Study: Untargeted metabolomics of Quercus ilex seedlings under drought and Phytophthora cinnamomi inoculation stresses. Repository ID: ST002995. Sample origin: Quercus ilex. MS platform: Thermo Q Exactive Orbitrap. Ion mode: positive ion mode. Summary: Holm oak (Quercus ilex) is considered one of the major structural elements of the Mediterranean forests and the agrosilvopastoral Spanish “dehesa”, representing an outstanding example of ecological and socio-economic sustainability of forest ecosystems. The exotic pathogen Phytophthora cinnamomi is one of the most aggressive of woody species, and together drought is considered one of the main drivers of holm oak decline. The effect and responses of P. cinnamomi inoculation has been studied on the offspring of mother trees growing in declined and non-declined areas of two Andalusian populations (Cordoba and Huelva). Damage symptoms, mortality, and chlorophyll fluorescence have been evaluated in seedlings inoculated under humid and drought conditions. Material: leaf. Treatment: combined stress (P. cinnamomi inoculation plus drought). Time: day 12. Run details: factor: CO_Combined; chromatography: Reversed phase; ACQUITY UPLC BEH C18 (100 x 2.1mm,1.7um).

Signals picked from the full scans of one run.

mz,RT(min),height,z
116.9856,0.07,2.7e6,-
116.9856,0.13,2.8e6,-
196.0026,0.17,3.3e6,-
116.9857,0.19,2.8e6,-
120.9659,0.20,1.5e6,-
116.9857,0.26,2.9e6,-
118.0860,0.33,6.6e6,-
161.9693,0.36,3.2e6,-
167.9712,0.36,2.5e6,-
118.9788,0.36,1.6e6,-
186.9806,0.36,1.4e6,-
141.9584,0.36,3.6e6,1
132.9581,0.36,3.5e6,-
113.9635,0.36,2.4e6,-
150.9686,0.36,2.4e6,-
175.9848,0.36,2.3e6,-
116.9717,0.36,1.9e6,-
159.9689,0.36,1.4e6,-
164.9842,0.36,1.4e6,-
191.9716,0.37,4.3e6,-
149.0023,0.38,1.3e7,1
86.9923,0.38,1.2e7,-
139.0179,0.38,5.2e6,-
93.0125,0.38,3.5e6,-
181.0284,0.38,1.8e6,-
190.9887,0.38,1.4e6,-
111.0230,0.38,1.2e7,-
198.9849,0.38,1.1e7,-
184.9693,0.38,1.1e7,-
121.0074,0.38,6.8e6,-
202.9799,0.38,4.4e6,-
216.9955,0.38,3.6e6,-
170.9900,0.38,3.5e6,-
167.0127,0.38,2.9e6,-
186.9671,0.38,2.3e6,-
156.9744,0.38,2.0e6,-
200.9825,0.38,2.0e6,-
185.0056,0.38,1.9e6,-
163.0178,0.38,1.7e6,-
135.0230,0.38,1.4e6,-
284.9703,0.39,3.9e6,-
270.9546,0.39,3.5e6,-
206.9927,0.39,3.2e6,-
235.9459,0.39,1.6e6,-
160.0452,0.40,9.6e6,1
192.9771,0.40,2.7e6,-
118.4061,0.40,2.5e6,-
77.0082,0.40,1.7e6,-
177.0241,0.40,1.5e6,-
256.0148,0.40,7.6e6,1
223.9886,0.40,6.9e6,1
401.9392,0.40,3.5e6,-
170.0295,0.40,3.0e6,-
88.9524,0.40,2.7e6,-
239.9662,0.40,2.7e6,-
399.9063,0.40,1.5e6,-
177.9665,0.40,1.5e6,-
316.9510,0.40,1.5e6,-
304.9687,0.40,1.4e6,-
182.9619,0.41,1.3e7,-
100.0241,0.41,1.2e7,-
152.0456,0.41,1.0e7,1
198.9396,0.41,7.4e6,-
129.0030,0.41,7.3e6,1
268.9475,0.41,7.3e6,-
82.0136,0.41,7.2e6,1
70.9794,0.41,7.0e6,-
152.0093,0.41,5.7e6,1
159.0499,0.41,5.3e6,1
115.9882,0.41,5.3e6,-
288.9553,0.41,4.5e6,-
414.9538,0.41,3.9e6,-
173.0655,0.41,3.7e6,-
269.9482,0.41,3.1e6,-
383.9289,0.41,3.0e6,-
314.9529,0.41,2.9e6,-
144.9806,0.41,2.9e6,-
171.9913,0.41,2.7e6,-
181.0016,0.41,2.7e6,-
251.1597,0.41,2.6e6,-
301.9747,0.41,2.5e6,-
272.9522,0.41,2.4e6,-
156.0503,0.41,2.3e6,-
312.9197,0.41,2.3e6,-
277.9674,0.41,2.0e6,-
118.0346,0.41,2.0e6,-
415.9550,0.41,1.9e6,-
512.8859,0.41,1.9e6,-
497.9091,0.41,1.8e6,-
410.9228,0.41,1.8e6,-
468.9135,0.41,1.7e6,-
157.0146,0.41,1.7e6,-
332.9636,0.41,1.7e6,-
426.9003,0.41,1.6e6,-
89.1071,0.41,1.6e6,-
132.3108,0.41,1.4e6,-
261.9190,0.41,1.4e6,-
247.9034,0.41,1.4e6,-
75.0108,0.41,1.4e6,-
234.9608,0.41,1.2e7,1
286.9582,0.41,1.2e7,-
248.9764,0.41,1.2e7,1
124.0144,0.41,1.1e7,-
117.9455,0.41,9.4e6,-
245.9413,0.41,8.4e6,1
231.9257,0.41,8.4e6,-
163.9872,0.41,7.9e6,-
115.0238,0.41,6.2e6,-
73.0132,0.41,6.0e6,-
263.9518,0.41,5.6e6,1
158.9720,0.41,5.5e6,-
400.9383,0.41,5.5e6,-
109.0344,0.41,5.1e6,1
135.9561,0.41,5.1e6,-
236.9940,0.41,4.9e6,-
287.9589,0.41,4.5e6,-
183.9626,0.41,3.7e6,-
174.0244,0.41,3.7e6,-
162.0298,0.41,3.7e6,-
231.0346,0.41,3.6e6,-
330.9306,0.41,3.5e6,-
106.9630,0.41,3.4e6,-
174.0608,0.41,3.1e6,-
262.9919,0.41,3.0e6,-
344.9460,0.41,3.0e6,1
155.0292,0.41,2.8e6,-
302.9712,0.41,2.8e6,-
270.9450,0.41,2.8e6,-
166.9861,0.41,2.8e6,-
124.0242,0.41,2.3e6,-
249.0451,0.41,2.1e6,-
118.4077,0.41,2.1e6,-
188.0401,0.41,1.9e6,-
498.9064,0.41,1.9e6,-
138.9912,0.41,1.9e6,-
124.9734,0.41,1.7e6,-
403.9370,0.41,1.6e6,-
112.9666,0.41,1.5e6,-
257.9769,0.41,1.5e6,-
261.0451,0.41,1.5e6,-
177.0065,0.41,1.4e6,-
143.9966,0.42,1.3e7,-
300.9738,0.42,6.0e6,-
127.0343,0.42,6.0e6,-
382.9274,0.42,4.8e6,-
249.9362,0.42,4.3e6,-
222.9784,0.42,4.1e6,-
172.9876,0.42,3.7e6,-
184.9596,0.42,3.6e6,-
70.9976,0.42,3.0e6,-
402.9356,0.42,3.0e6,-
398.9052,0.42,2.6e6,-
141.0136,0.42,2.6e6,-
119.6351,0.42,2.6e6,-
384.9247,0.42,2.3e6,-
496.9080,0.42,2.1e6,-
260.9939,0.42,2.0e6,-
254.9416,0.42,1.9e6,-
328.9687,0.42,1.8e6,-
416.9517,0.42,1.8e6,-
289.9566,0.42,1.8e6,-
99.9348,0.42,1.7e6,-
138.9890,0.42,1.5e6,-
284.9253,0.42,1.5e6,-
133.7629,0.42,1.4e6,-
74.0140,0.42,1.4e6,-
315.9541,0.42,1.4e6,-
199.1074,0.42,3.7e6,-
208.9885,0.42,1.5e6,-
156.0418,0.43,3.7e6,-
266.9228,0.43,2.0e6,-
228.9088,0.43,3.0e6,-
220.9304,0.43,2.9e6,-
336.8431,0.43,2.7e6,-
252.8820,0.43,1.8e6,-
106.9503,0.44,7.7e6,-
208.8836,0.44,6.6e6,-
388.8529,0.44,6.1e6,-
472.8143,0.44,5.7e6,-
342.8602,0.44,5.3e6,-
213.0745,0.44,5.1e6,-
404.8271,0.44,4.7e6,-
456.8404,0.44,3.9e6,-
288.9178,0.44,3.3e6,-
218.0422,0.44,3.3e6,-
251.0302,0.44,3.2e6,-
90.9764,0.44,2.8e6,-
372.8792,0.44,2.7e6,-
406.8248,0.44,2.3e6,-
390.8507,0.44,2.1e6,-
235.0563,0.44,1.4e6,-
262.0683,0.44,1.9e6,-
201.0157,0.44,1.7e6,-
267.0556,0.45,4.8e6,-
196.8775,0.45,3.2e6,-
212.8514,0.45,3.2e6,-
103.6065,0.45,2.5e6,-
104.6115,0.45,2.4e6,-
251.0425,0.45,2.2e6,-
212.8419,0.45,1.8e6,-
